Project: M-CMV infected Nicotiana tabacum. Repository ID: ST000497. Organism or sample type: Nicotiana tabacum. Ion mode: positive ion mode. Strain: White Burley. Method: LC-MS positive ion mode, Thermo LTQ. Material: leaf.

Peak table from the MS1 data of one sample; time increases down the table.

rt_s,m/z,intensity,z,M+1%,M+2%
330,820.3,1.8e4,-,-,-
330,762.8,1.6e4,-,-,-
330,415.5,1.5e4,-,-,-
330,777.7,1.5e4,-,-,-
330,158.3,1.4e4,-,-,-
330,964.8,1.4e4,-,-,-
330,356.5,1.3e4,-,-,-
331,791.8,3.4e4,1,81,-
331,413.4,2.0e4,-,-,-
331,665.8,2.0e4,-,-,-
331,923.7,1.9e4,-,-,-
331,810.8,1.9e4,-,-,-
331,427.5,1.8e4,-,-,-
331,283.4,1.8e4,-,-,-
331,824.2,1.6e4,-,-,-
331,865.9,1.5e4,-,-,-
331,520.6,1.5e4,-,-,-
331,981.5,1.3e4,-,-,-
331,679.9,1.3e4,-,-,-
331,848.2,4.6e4,-,-,-
331,384.5,3.8e4,-,-,-
331,122.6,2.8e4,-,-,-
331,645.7,2.8e4,-,-,-
331,462.2,2.6e4,-,-,-
331,646.5,2.5e4,-,-,-
331,815.8,2.4e4,-,-,-
331,851.7,2.1e4,-,-,-
331,467.7,1.8e4,-,-,-
331,787.8,1.8e4,-,-,-
331,918.0,1.8e4,-,-,-
331,655.9,1.7e4,1,54,-
331,823.7,1.6e4,-,-,-
331,362.3,1.4e4,-,-,-
331,236.1,1.4e4,-,-,-
331,557.2,1.4e4,-,-,-
331,927.6,1.3e4,-,-,-
331,810.0,1.3e4,-,-,-
331,439.1,6.3e4,-,-,-
331,861.8,5.8e4,1,62,-
331,901.8,4.4e4,1,64,-
